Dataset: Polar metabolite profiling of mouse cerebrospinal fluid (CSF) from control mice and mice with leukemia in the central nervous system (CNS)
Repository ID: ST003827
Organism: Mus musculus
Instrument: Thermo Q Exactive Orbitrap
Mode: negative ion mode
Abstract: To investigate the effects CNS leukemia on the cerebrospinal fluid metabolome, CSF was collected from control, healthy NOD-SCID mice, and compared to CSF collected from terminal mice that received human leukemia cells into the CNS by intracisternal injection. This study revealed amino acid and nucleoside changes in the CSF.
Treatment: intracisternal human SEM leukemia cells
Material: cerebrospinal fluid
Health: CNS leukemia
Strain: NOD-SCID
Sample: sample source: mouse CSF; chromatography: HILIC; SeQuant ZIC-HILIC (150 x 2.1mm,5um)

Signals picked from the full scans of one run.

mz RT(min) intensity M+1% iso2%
265.057 9.12 2.9e7 11 -
113.024 9.12 8.9e6 - -
353.090 9.12 6.9e6 12 -
159.030 9.12 5.9e6 - -
439.091 9.15 1.1e7 - -
349.078 9.15 9.0e6 - -
419.065 9.15 7.0e6 18 -
145.062 9.18 2.8e7 - -
245.030 9.20 1.9e7 - -
119.035 9.20 1.3e7 - -
394.966 9.23 6.6e7 - -
363.038 9.23 6.6e6 - -
94.981 9.23 6.2e6 - -
337.042 9.27 8.3e6 - -
145.062 9.28 7.5e7 5 1
100.040 9.28 1.0e7 - -
127.004 9.28 7.1e6 - -
101.024 9.31 3.3e7 5 -
119.035 9.31 1.8e7 5 -
217.036 9.31 8.9e6 8 -
217.047 9.33 1.9e7 - -
124.007 9.36 2.0e7 - -
124.040 9.36 6.2e6 - -
175.025 9.39 3.8e8 7 -
94.981 9.39 9.4e6 - -
368.056 9.39 6.0e6 20 1
367.053 9.41 4.4e7 - -
106.996 9.41 1.4e7 - -
100.040 9.41 1.0e7 - -
375.038 9.41 9.6e6 - -
409.100 9.44 1.1e7 16 3
379.089 9.49 1.5e7 - -
261.073 9.52 7.3e6 12 -
94.981 9.55 8.9e6 - -
394.966 9.63 5.2e7 14 9
247.046 9.63 1.7e7 11 2
291.036 9.63 8.4e6 - -
123.999 9.63 7.5e6 - -
147.030 9.65 3.0e7 - -
209.030 9.65 9.7e6 6 -
383.048 9.65 6.2e6 - -
394.966 9.71 1.8e8 16 8
306.986 9.71 1.9e7 11 7
257.982 9.71 7.8e6 - -
111.009 9.71 5.6e6 - -
203.020 9.73 1.4e7 - -
277.057 9.73 1.3e7 - -
409.044 9.73 7.2e6 16 -
94.981 9.81 1.0e7 - -
75.009 9.89 2.4e7 - -
394.966 10.02 1.7e8 18 9
306.986 10.02 1.6e7 12 9
391.033 10.02 2.4e7 14 3
390.037 10.04 6.0e6 - -
75.009 10.05 1.0e8 2 1
96.970 10.05 8.3e6 - -
435.079 10.10 2.4e7 17 -
319.031 10.10 6.8e6 - -
145.014 10.10 3.3e7 - -
275.041 10.10 3.2e7 11 2
277.944 10.10 2.5e7 - -
199.025 10.10 1.6e7 - -
274.057 10.10 1.2e7 12 -
164.057 10.18 5.3e7 - -
94.981 10.18 1.1e7 - -
334.047 10.24 7.4e6 - -
117.019 10.26 1.0e7 6 -
130.023 10.34 1.2e7 - -
100.040 10.34 1.1e7 - -
127.004 10.34 9.9e6 - -
409.044 10.37 8.9e7 14 -
427.054 10.37 4.9e7 15 4
401.058 10.37 4.8e7 - -
419.069 10.37 3.8e7 14 4
391.033 10.37 3.7e7 13 4
383.048 10.37 3.2e7 14 -
408.048 10.37 2.0e7 - -
426.058 10.37 1.3e7 - -
390.037 10.37 1.0e7 - -
218.031 10.37 5.6e6 - -
191.020 10.40 2.5e8 7 1
209.030 10.40 7.9e7 7 2
165.041 10.40 2.1e7 6 -
85.030 10.40 1.2e7 6 -
402.062 10.40 7.0e6 - -
129.019 10.42 2.5e8 6 -
147.030 10.42 2.1e8 6 -
163.025 10.42 1.1e8 - -
94.981 10.42 8.9e6 - -
83.014 10.42 6.8e6 - -
394.966 10.44 1.2e8 17 8
306.986 10.44 1.2e7 - -
87.009 10.45 5.1e7 - -
111.009 10.45 4.1e7 6 -
99.009 10.45 3.0e7 - -
71.014 10.45 5.7e6 - -
75.009 10.48 7.1e7 - -
425.039 10.48 5.3e7 13 -
417.053 10.48 6.8e6 - -
424.042 10.49 1.3e7 - -
399.043 10.49 8.1e6 18 -
406.032 10.50 1.4e7 - -
207.015 10.53 1.9e8 6 2
407.028 10.53 5.4e7 15 -
101.024 10.53 3.6e7 - -
100.040 10.53 2.5e7 6 -
164.028 10.53 1.0e7 - -
415.037 10.55 3.1e7 18 3
422.027 10.55 2.3e7 - -
245.972 10.55 1.4e7 8 5
424.027 10.55 1.3e7 - -
75.009 10.56 7.8e7 - -
127.004 10.56 2.0e7 - -
128.035 10.56 1.9e7 - -
116.035 10.56 7.3e6 - -
423.023 10.58 9.5e7 - -
105.019 10.58 7.8e7 - -
106.996 10.58 1.1e7 - -
106.023 10.66 5.9e6 - -
105.019 10.69 2.9e8 - -
377.018 10.69 2.2e7 12 4
395.028 10.69 2.1e7 13 3
376.021 10.69 5.3e6 - -
394.032 10.71 5.4e6 - -
111.009 10.77 1.1e7 - -
355.016 10.81 7.6e6 - -
105.019 10.82 3.7e8 4 -
363.002 10.82 3.3e8 11 3
394.966 10.82 1.3e8 15 7
362.006 10.82 8.1e7 - -
177.004 10.82 5.2e7 5 1
163.025 10.82 4.4e7 - -
349.023 10.82 1.6e7 13 3
145.014 10.82 1.5e7 - -
306.986 10.82 1.4e7 12 9
321.027 10.82 7.4e6 11 -
319.012 10.82 7.3e6 - -
291.017 10.82 6.1e6 8 -
257.982 10.82 5.3e6 - -
133.014 10.85 3.3e7 5 -
170.994 10.85 2.8e7 6 -
96.970 10.85 1.4e7 - -
106.996 10.85 1.4e7 - -
422.039 10.87 8.1e6 12 -
179.056 10.87 2.2e7 - -
192.052 10.87 1.4e7 6 -
100.040 10.87 1.0e7 - -
105.019 10.93 2.7e8 - -
94.981 10.95 1.1e7 - -
101.024 10.95 7.5e6 - -
393.013 10.98 1.7e8 13 4
392.016 10.98 4.1e7 - -
217.035 10.98 8.0e6 11 -
88.988 11.01 5.8e6 - -
127.004 11.06 6.4e6 - -
207.015 11.09 3.3e8 7 2
422.027 11.09 1.1e8 - -
424.026 11.09 6.6e7 - -
163.025 11.09 2.4e7 - -
311.062 11.09 1.1e7 12 -
135.034 11.09 7.7e6 - -
135.030 11.11 1.4e9 5 1
415.038 11.11 1.8e7 - -
106.996 11.11 1.3e7 - -
423.023 11.13 4.6e8 - -
425.027 11.13 1.6e7 - -
456.993 11.13 5.8e6 19 -
100.040 11.14 6.1e6 - -
273.025 11.22 1.1e7 - -
89.024 11.32 7.6e6 5 -
75.009 11.38 1.3e7 - -
88.988 11.38 8.8e6 - -
394.966 11.40 1.0e8 15 8
379.033 11.40 1.2e7 - -
128.035 11.40 1.2e7 - -
306.986 11.40 8.7e6 16 9
351.038 11.40 8.6e6 9 -
136.033 11.51 1.9e7 - -
394.966 11.56 2.4e7 16 -
118.999 11.59 1.1e8 4 -
335.007 11.59 8.8e7 10 3
334.011 11.59 2.2e7 - -
246.990 11.59 1.9e7 7 3
394.966 11.61 5.9e7 16 8
393.013 11.61 1.7e7 13 -
306.986 11.61 6.0e6 12 9
123.999 11.62 8.5e6 - -
145.014 11.64 1.1e7 - -
337.022 11.70 8.0e6 11 -
425.039 11.75 4.4e7 13 -
424.042 11.75 1.1e7 - -
427.055 11.77 4.9e7 14 4
426.058 11.77 1.2e7 - -
165.041 11.78 1.6e8 6 -
209.030 11.78 1.0e8 7 -
88.988 11.78 5.4e7 - -
279.036 11.80 6.1e6 13 3
394.966 11.82 2.8e7 16 9
306.016 11.83 1.9e7 - -
88.988 11.86 2.9e8 - -
